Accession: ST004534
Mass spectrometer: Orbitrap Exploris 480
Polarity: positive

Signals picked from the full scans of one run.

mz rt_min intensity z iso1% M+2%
795.725 1.62 1.6e6 - - -
769.629 1.62 1.2e6 - - -
794.499 1.62 8.6e5 - - -
768.267 1.64 4.9e7 - - -
791.343 1.64 1.5e7 1 34 -
785.662 1.64 3.2e6 - - -
773.663 1.64 3.0e6 1 57 -
782.720 1.64 2.0e6 - - -
763.604 1.64 2.0e6 - - -
796.396 1.64 1.8e6 3 105 -
757.628 1.64 1.5e6 1 57 -
757.555 1.64 1.2e6 - - -
756.324 1.64 1.1e6 - - -
753.675 1.64 7.4e5 - - -
763.311 1.65 3.0e6 - - -
766.578 1.65 2.9e6 - - -
788.610 1.65 2.9e6 1 33 -
774.437 1.65 1.8e6 - - -
758.382 1.65 1.2e6 - - -
754.691 1.65 1.1e6 - - -
753.427 1.65 1.0e6 - - -
768.705 1.66 1.7e6 1 59 -
761.587 1.66 1.3e6 - - -
781.622 1.66 7.6e5 - - -
782.564 1.67 2.8e6 - - -
782.283 1.67 1.9e6 - - -
786.666 1.67 1.8e6 - - -
785.244 1.67 1.5e6 - - -
792.705 1.67 1.4e6 1 62 -
798.665 1.67 1.2e6 - - -
811.279 1.72 3.6e5 - - -
847.707 1.72 1.3e5 - - -
831.731 1.73 9.7e5 - - -
819.671 1.73 3.4e5 - - -
815.449 1.73 3.3e5 - - -
803.393 1.73 3.0e5 - - -
828.365 1.73 2.8e5 - - -
808.522 1.73 1.9e5 - - -
810.592 1.74 4.7e6 1 37 -
812.680 1.74 2.2e6 - - -
841.667 1.74 1.6e6 - - -
806.362 1.74 1.1e6 - - -
838.510 1.74 1.0e6 - - -
802.639 1.74 7.1e5 - - -
809.482 1.74 7.0e5 1 41 -
824.485 1.74 6.9e5 - - -
832.583 1.74 5.3e5 - - -
834.599 1.74 4.6e5 - - -
832.365 1.74 3.3e5 - - -
814.508 1.74 3.3e5 - - -
805.656 1.74 2.7e5 - - -
816.511 1.74 2.7e5 - - -
832.490 1.74 2.7e5 - - -
826.645 1.74 1.6e5 - - -
845.541 1.74 1.4e5 - - -
800.680 1.75 3.7e6 - - -
806.507 1.75 2.2e6 - - -
835.667 1.75 1.6e6 - - -
838.695 1.75 1.0e6 - - -
817.714 1.75 9.5e5 - - -
804.553 1.75 9.0e5 1 55 -
810.656 1.75 8.6e5 - - -
810.275 1.75 8.5e5 - - -
839.652 1.75 5.5e5 1 64 -
803.560 1.75 4.3e5 - - -
818.887 1.75 2.8e5 - - -
833.472 1.75 2.0e5 - - -
818.722 1.77 1.8e6 - - -
832.737 1.77 1.2e6 - - -
803.649 1.77 1.2e6 - - -
845.694 1.77 1.1e6 - - -
800.413 1.77 6.1e5 - - -
825.334 1.77 6.0e5 - - -
812.393 1.77 5.5e5 - - -
833.646 1.77 4.2e5 - - -
843.477 1.77 1.9e5 - - -
848.372 1.77 1.5e5 - - -
809.585 1.78 1.1e7 - - -
820.737 1.78 4.3e6 1 55 -
802.695 1.78 3.2e6 - - -
842.727 1.78 2.7e6 - - -
834.348 1.78 2.7e6 1 34 -
824.555 1.78 2.6e6 - - -
815.651 1.78 2.4e6 - - -
815.275 1.78 1.3e6 1 19 -
842.671 1.78 8.7e5 - - -
814.445 1.78 6.6e5 - - -
848.286 1.78 4.6e5 - - -
840.513 1.78 4.5e5 - - -
806.316 1.78 4.5e5 3 75 -
824.255 1.78 1.3e5 - - -
846.752 1.79 2.8e6 1 54 -
805.359 1.79 2.8e6 - - -
843.682 1.79 2.1e6 1 60 -
836.669 1.79 9.7e5 - - -
813.634 1.79 8.4e5 - - -
800.555 1.79 8.2e5 - - -
810.321 1.79 5.7e5 1 37 -
831.486 1.79 4.6e5 - - -
815.514 1.79 4.4e5 - - -
807.642 1.79 3.7e5 - - -
808.505 1.79 3.3e5 - - -
830.565 1.79 2.7e5 - - -
800.311 1.79 2.6e5 - - -
804.401 1.79 2.5e5 - - -
816.099 1.79 2.1e5 - - -
807.321 1.79 1.9e5 - - -
832.240 1.79 1.6e5 - - -
804.497 1.79 1.3e5 - - -
846.278 1.80 8.9e6 - - -
810.751 1.80 3.5e6 1 50 16
837.688 1.80 1.8e6 - - -
801.635 1.80 1.2e6 - - -
846.701 1.80 5.0e5 - - -
827.309 1.80 1.5e5 - - -
813.499 1.80 1.3e5 - - -
816.710 1.81 2.9e6 - - -
838.781 1.81 1.5e6 1 59 -
826.563 1.81 7.1e5 1 35 -
822.535 1.81 3.7e5 1 57 -
807.366 1.81 2.1e5 1 53 -
825.441 1.81 1.6e5 - - -
830.419 1.81 1.5e5 - - -
809.813 1.81 1.4e5 - - -
827.708 1.83 9.9e6 1 54 -
839.708 1.83 4.0e6 1 57 -
811.677 1.83 3.9e6 - - -
801.553 1.83 2.5e6 - - -
802.347 1.83 2.4e6 - - -
806.566 1.83 2.3e6 1 51 -
844.740 1.83 2.0e6 - - -
835.755 1.83 1.5e6 - - -
849.694 1.83 1.2e6 - - -
814.637 1.83 6.4e5 - - -
826.770 1.83 5.7e5 - - -
836.612 1.83 3.3e5 - - -
847.678 1.83 3.1e5 - - -
828.297 1.83 2.4e5 - - -
836.355 1.83 2.3e5 - - -
835.602 1.83 2.3e5 - - -
826.269 1.83 2.2e5 - - -
831.631 1.83 2.1e5 1 72 -
825.486 1.83 1.7e5 - - -
834.683 1.83 1.2e5 - - -
808.581 1.84 2.2e7 - - -
813.275 1.84 1.4e7 - - -
822.753 1.84 6.3e6 1 58 -
808.737 1.84 5.0e6 1 56 -
830.727 1.84 2.8e6 - - -
843.737 1.84 2.3e6 - - -
829.666 1.84 1.9e6 - - -
807.510 1.84 1.3e6 - - -
842.539 1.84 7.7e5 - - -
804.653 1.84 5.9e5 - - -
839.513 1.84 5.5e5 - - -
830.368 1.84 3.4e5 - - -
818.385 1.84 3.0e5 - - -
833.355 1.84 2.0e5 - - -
833.240 1.84 1.7e5 - - -
812.111 1.84 1.3e5 - - -
806.722 1.85 2.6e6 - - -
833.736 1.85 6.0e5 - - -
854.257 1.89 4.4e6 - - -
868.686 1.89 2.2e6 - - -
869.350 1.89 1.9e6 - - -
856.686 1.89 1.6e6 - - -
887.740 1.89 6.2e5 1 51 -
854.807 1.89 5.6e5 - - -
870.228 1.89 5.1e5 - - -
885.239 1.89 5.0e5 - - -
858.451 1.89 3.0e5 - - -
897.472 1.89 2.8e5 - - -
881.754 1.90 1.1e7 - - -
879.305 1.90 8.6e6 - - -
892.341 1.90 4.2e6 - - -
867.544 1.90 3.4e6 - - -
850.270 1.90 1.9e6 - - -
896.716 1.90 1.5e6 - - -
891.681 1.90 1.3e6 - - -
874.422 1.90 6.9e5 - - -
859.606 1.90 5.1e5 1 56 -
870.507 1.90 5.0e5 1 63 -
891.739 1.90 4.2e5 - - -
884.516 1.90 4.1e5 - - -
868.314 1.90 3.6e5 - - -
873.293 1.90 3.5e5 - - -
858.512 1.90 3.0e5 - - -
862.507 1.90 2.1e5 - - -
885.783 1.91 1.9e6 - - -
895.768 1.91 1.2e6 - - -
860.716 1.91 8.5e5 - - -
874.198 1.91 6.7e5 - - -
864.523 1.91 6.4e5 - - -
851.454 1.91 6.2e5 1 56 -
899.742 1.91 4.8e5 - - -
866.243 1.91 3.8e5 - - -
872.233 1.91 3.4e5 - - -
851.788 1.92 7.6e6 - - -
877.803 1.92 6.5e6 1 86 -
873.772 1.92 5.9e6 - - -
895.366 1.92 6.9e5 - - -
896.468 1.92 4.2e5 - - -
883.339 1.92 3.6e5 - - -
871.228 1.92 2.2e5 - - -
889.668 1.93 1.3e6 1 60 -
894.755 1.93 1.3e6 - - -
891.820 1.93 1.1e6 - - -
863.710 1.93 9.0e5 - - -
875.511 1.93 5.0e5 1 49 -
858.336 1.93 4.3e5 - - -
877.724 1.94 8.7e6 1 61 -
854.727 1.94 8.0e6 - - -
866.727 1.94 1.9e6 - - -
870.354 1.94 8.3e5 - - -
893.625 1.94 3.6e5 - - -
860.297 1.94 2.4e5 - - -
856.332 1.96 5.7e6 - - -
869.265 1.96 3.1e6 - - -
895.712 1.96 2.8e6 - - -
883.712 1.96 1.8e6 - - -
877.322 1.96 1.2e6 - - -
890.587 1.96 1.2e6 - - -
881.834 1.96 1.1e6 - - -
881.592 1.96 5.7e5 - - -
861.722 1.96 3.3e5 - - -
859.366 1.96 3.2e5 - - -
887.666 1.96 3.2e5 - - -
851.708 1.97 9.4e6 - - -
869.697 1.97 5.0e6 1 57 -
860.768 1.97 2.9e6 - - -
853.799 1.97 1.8e6 - - -
865.668 1.97 1.3e6 - - -
853.667 1.97 1.1e6 1 73 -
888.402 1.97 1.1e6 - - -
882.514 1.97 8.1e5 - - -
862.554 1.97 5.4e5 - - -
875.428 1.97 5.2e5 - - -
857.257 1.97 5.0e5 - - -
882.703 1.97 4.7e5 - - -
890.727 1.97 3.0e5 - - -
898.471 1.97 3.0e5 - - -
879.739 1.98 8.9e6 - - -
865.724 1.98 2.3e6 - - -
850.699 1.98 1.8e6 - - -
863.305 1.98 1.7e6 - - -
886.787 1.98 1.7e6 - - -
893.754 1.98 8.7e5 - - -
867.819 1.98 8.7e5 1 34 -
886.733 1.98 8.5e5 - - -
864.290 1.98 6.1e5 1 40 -
867.599 1.98 3.3e5 - - -
868.261 1.99 9.1e6 - - -
869.751 1.99 4.8e6 - - -
858.756 1.99 2.9e6 - - -
884.235 1.99 1.3e6 - - -
893.343 1.99 8.2e5 - - -
881.352 1.99 5.5e5 - - -
882.837 1.99 3.5e5 - - -
893.470 1.99 3.4e5 - - -
852.325 1.99 2.7e5 3 88 -
852.364 1.99 2.6e5 - - -
853.457 1.99 2.5e5 - - -
875.787 2.00 5.4e6 - - -
894.702 2.00 2.0e6 - - -
890.816 2.00 1.9e6 - - -
865.554 2.00 5.7e5 - - -
870.270 2.00 5.6e5 - - -
867.429 2.00 2.7e5 - - -
864.799 2.02 4.5e6 - - -
898.785 2.02 3.0e6 - - -
892.692 2.02 1.8e6 - - -
861.772 2.02 1.7e6 - - -
869.544 2.02 1.3e6 1 39 -
889.805 2.02 8.8e5 - - -
851.653 2.02 3.5e5 1 68 -
855.592 2.02 2.7e5 - - -
943.396 2.08 1.4e5 - - -
906.673 2.09 1.6e5 - - -
903.566 2.10 2.4e5 - - -
929.672 2.10 1.7e5 - - -
920.316 2.11 1.2e5 - - -
941.394 2.12 1.6e5 - - -
904.502 2.12 1.5e5 - - -
921.477 2.12 1.2e5 - - -
942.631 2.13 2.0e5 1 46 -
946.756 2.13 1.7e5 - - -
924.388 2.13 1.2e5 - - -
919.369 2.15 1.3e5 - - -
942.402 2.16 1.5e5 - - -
937.503 2.16 1.2e5 - - -
927.569 2.18 1.3e5 - - -
1006.965 2.38 1.4e5 - - -
1010.381 2.47 1.2e5 - - -
1009.912 2.48 2.4e5 - - -
1004.955 2.48 2.4e5 - - -
1040.418 2.48 2.0e5 1 48 78
1022.916 2.49 1.6e5 - - -
1001.233 2.49 1.3e5 1 73 47
1011.927 2.49 1.3e5 1 79 -
1023.927 2.50 2.3e5 1 66 -
1018.970 2.50 1.9e5 1 63 -
1008.902 2.50 1.7e5 - - -
1035.929 2.50 1.3e5 - - -
1017.959 2.50 1.3e5 - - -
1009.850 2.50 1.3e5 1 65 -
1005.958 2.51 1.9e5 - - -
1011.866 2.51 1.5e5 1 63 -
1009.378 2.51 1.4e5 - - -
1037.942 2.51 1.3e5 - - -
1032.985 2.51 1.2e5 - - -
1050.946 2.57 1.2e5 - - -
1074.520 2.62 3.8e5 - - -
1077.974 2.62 1.2e5 - - -
1075.523 2.66 1.8e5 1 25 -
1063.963 2.66 1.3e5 1 76 -
1071.580 2.67 2.6e5 - - -
1103.609 2.74 4.0e5 - - -
1134.637 2.75 3.0e5 - - -
1105.609 2.75 1.4e5 - - -
1113.661 2.76 3.1e5 1 22 -
1130.311 2.76 1.5e5 - - -
1100.374 2.80 1.9e5 1 53 81
1135.623 2.80 1.5e5 - - -
1133.634 2.84 5.3e5 - - -
1137.569 2.84 2.9e5 1 59 -
1102.549 2.84 1.2e5 - - -
1121.597 2.85 2.5e6 1 56 -
